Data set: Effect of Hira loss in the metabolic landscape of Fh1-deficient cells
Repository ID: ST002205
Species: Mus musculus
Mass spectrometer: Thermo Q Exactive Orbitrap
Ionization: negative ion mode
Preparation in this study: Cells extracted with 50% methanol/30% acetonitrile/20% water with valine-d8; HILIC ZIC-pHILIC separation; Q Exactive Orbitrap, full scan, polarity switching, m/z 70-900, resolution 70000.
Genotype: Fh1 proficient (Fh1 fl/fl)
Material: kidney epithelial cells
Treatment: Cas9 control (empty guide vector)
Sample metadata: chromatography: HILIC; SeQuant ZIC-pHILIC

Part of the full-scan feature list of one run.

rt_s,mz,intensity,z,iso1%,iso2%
87,353.050,2.1e6,1,21,-
88,157.124,2.5e6,-,-,-
88,393.229,1.8e6,1,25,13
88,458.241,1.3e6,1,23,-
90,339.182,3.8e6,1,19,3
90,556.327,1.2e6,1,28,-
92,238.109,2.7e6,1,12,-
94,237.125,5.2e6,1,13,-
95,129.056,1.6e7,1,6,-
95,166.055,1.4e7,-,-,-
95,190.055,6.1e6,1,8,-
95,236.093,3.9e6,-,-,-
95,220.065,3.8e6,-,-,-
95,101.061,2.3e6,-,-,-
95,188.093,2.2e6,-,-,-
95,199.061,1.4e6,-,-,-
96,182.076,1.4e7,-,-,-
96,178.051,4.3e6,1,9,-
96,184.062,1.7e6,1,12,-
96,173.046,1.4e6,1,12,-
96,157.051,1.3e6,-,-,-
96,215.057,1.2e6,1,12,-
97,183.083,3.5e8,1,10,1
97,139.093,8.6e6,1,9,-
97,140.072,4.5e6,1,8,-
97,367.173,3.0e6,1,18,-
97,310.130,1.4e6,1,18,-
97,147.030,1.2e6,-,-,-
98,176.039,1.2e6,-,-,-
101,218.104,3.0e7,1,9,1
101,140.072,4.1e6,1,8,-
101,402.194,1.5e6,1,22,-
105,353.050,1.6e6,1,23,5
106,139.007,1.5e6,1,4,-
107,169.099,3.2e6,1,9,-
110,170.997,1.7e6,-,-,-
111,94.981,3.0e6,-,-,-
111,190.072,2.6e6,1,6,-
111,75.008,1.6e6,-,-,-
117,170.997,1.7e6,-,-,-
118,75.009,3.7e7,1,3,-
119,172.958,1.2e6,-,-,-
120,101.061,2.3e6,-,-,-
123,157.124,2.1e6,-,-,-
125,93.035,1.2e6,-,-,-
128,75.009,6.3e7,-,-,-
128,101.061,2.3e6,-,-,-
131,75.009,6.6e7,1,2,1
132,157.124,2.2e6,-,-,-
132,143.108,2.0e6,-,-,-
132,93.035,1.2e6,-,-,-
134,75.009,6.4e7,1,3,1
139,101.061,2.5e6,-,-,-
139,143.108,2.0e6,-,-,-
141,75.009,4.2e7,1,3,-
141,188.987,1.4e6,1,8,-
144,157.124,2.4e6,-,-,-
145,171.139,1.8e6,-,-,-
146,143.108,2.2e6,-,-,-
146,255.234,1.6e6,-,-,-
147,93.035,1.2e6,-,-,-
148,129.056,4.8e6,1,7,-
148,239.141,1.5e6,1,14,-
148,129.092,1.2e6,-,-,-
149,75.009,1.3e7,-,-,-
151,213.056,2.5e6,1,12,-
153,238.109,2.6e6,1,13,-
153,154.088,1.4e6,1,9,-
153,763.563,1.3e6,1,48,14
154,237.125,9.3e6,1,14,1
154,241.072,2.2e6,1,12,-
154,556.327,1.3e6,1,28,-
155,183.083,8.3e8,1,10,-
155,353.050,8.7e7,1,20,-
155,182.076,3.1e7,-,-,-
155,178.051,8.9e6,1,10,-
155,115.040,5.6e6,-,-,-
155,115.077,3.9e6,-,-,-
155,157.051,3.6e6,1,4,-
155,199.062,3.4e6,1,10,-
155,121.030,3.1e6,-,-,-
155,171.067,3.0e6,-,-,-
155,101.061,3.0e6,-,-,-
155,121.041,2.9e6,-,-,-
155,333.078,2.2e6,1,20,-
155,155.035,2.1e6,-,-,-
155,236.094,1.7e6,-,-,-
155,87.045,1.6e6,-,-,-
155,213.077,1.6e6,-,-,-
155,597.306,1.4e6,-,-,-
155,226.109,1.3e6,-,-,-
155,173.046,1.2e6,-,-,-
156,143.035,2.1e6,-,-,-
157,194.050,1.9e6,-,-,-
157,248.974,1.4e6,-,-,-
160,168.067,9.6e6,1,7,-
160,345.127,1.6e6,1,17,-
161,101.061,2.3e6,-,-,-
166,101.061,2.2e6,-,-,-
169,87.009,7.9e6,1,5,-
169,160.062,1.3e6,1,7,-
171,87.009,1.2e7,1,3,1
173,281.100,2.3e6,1,9,2
174,218.104,2.6e7,1,9,1
174,437.215,2.5e6,1,19,-
175,89.024,7.9e6,-,-,-
175,347.147,1.3e6,1,16,-
178,130.051,1.3e6,1,6,-
180,101.061,2.4e6,-,-,-
180,93.035,1.2e6,-,-,-
182,110.976,1.3e6,-,-,-
183,139.007,1.4e6,-,-,-
185,89.024,1.6e7,-,-,-
187,190.072,4.1e6,1,8,1
188,166.018,6.7e6,1,4,4
192,89.025,2.5e7,1,5,-
192,221.013,1.2e6,-,-,-
195,143.108,1.9e6,-,-,-
195,160.062,1.8e6,1,7,-
196,94.981,2.5e6,-,-,-
197,181.051,2.7e6,1,9,-
197,112.052,1.5e6,1,4,5
198,89.024,7.0e7,-,-,-
199,101.061,2.3e6,-,-,-
201,94.981,2.5e6,-,-,-
202,130.087,1.3e6,-,-,-
204,89.024,1.3e8,1,3,1
205,187.042,5.5e7,1,7,1
205,186.046,1.3e7,1,4,27
205,302.001,2.5e6,-,-,-
205,270.976,1.7e6,-,-,-
206,221.013,4.5e6,-,-,-
206,157.124,2.1e6,-,-,-
206,288.987,1.5e6,-,-,-
207,338.038,2.2e6,1,13,6
209,89.025,1.0e8,-,-,-
209,164.072,8.3e7,1,10,-
209,170.997,2.8e6,-,-,-
209,139.007,2.7e6,-,-,-
209,147.045,1.5e6,1,11,-
209,217.083,1.5e6,1,13,2
210,140.072,1.4e6,-,-,-
210,135.067,1.2e6,-,-,-
211,129.039,2.8e6,-,-,-
211,306.059,1.3e6,1,12,-
212,372.106,1.4e6,1,16,5
213,146.046,3.5e6,1,6,-
213,135.067,2.0e6,1,6,-
217,101.061,2.3e6,-,-,-
221,166.055,1.2e7,-,-,-
221,94.981,3.5e6,-,-,-
221,101.061,2.3e6,-,-,-
228,131.091,1.4e6,-,-,-
229,146.966,1.8e6,-,-,-
238,130.087,8.5e7,1,6,-
239,339.124,2.0e6,1,15,-
240,128.036,3.1e8,1,5,1
240,217.083,5.8e6,1,9,-
240,257.079,5.1e6,1,13,4
240,279.060,1.5e6,1,12,-
242,128.031,2.1e6,-,-,-
242,176.057,1.6e6,-,-,-
243,302.001,3.4e6,-,-,-
243,155.010,2.2e6,-,-,-
243,111.020,1.9e6,1,7,-
246,115.077,2.9e6,-,-,-
246,157.124,2.2e6,-,-,-
249,101.061,2.2e6,-,-,-
254,101.061,2.4e6,-,-,-
258,131.091,5.2e6,1,3,-
258,187.073,1.8e6,1,7,-
258,115.004,1.8e6,-,-,-
259,146.046,3.4e7,1,6,-
259,237.125,2.4e6,1,11,-
259,116.035,1.7e6,1,4,-
263,116.035,1.5e6,1,5,-
270,101.061,2.3e6,-,-,-
272,166.055,1.2e7,-,-,-
272,189.041,3.3e6,1,7,-
272,124.992,2.8e6,1,2,5
273,322.010,4.1e6,-,-,-
273,139.007,3.1e6,-,-,-
275,148.044,2.7e7,1,6,4
278,203.068,1.6e6,1,8,-
280,170.997,3.2e6,1,5,6
291,101.061,2.2e6,-,-,-
292,203.083,1.6e7,1,12,1
292,91.022,1.9e6,-,-,-
292,377.049,1.4e6,1,17,7
293,414.171,1.3e6,1,21,-
298,101.061,2.2e6,-,-,-
303,101.061,2.3e6,-,-,-
307,101.061,2.2e6,-,-,-
311,151.026,5.4e6,1,5,-
322,101.061,2.3e6,-,-,-
334,94.981,3.1e6,-,-,-
335,116.072,4.0e7,1,5,-
335,172.958,2.5e6,-,-,-
338,101.061,2.3e6,-,-,-
339,124.122,1.0e7,1,6,1
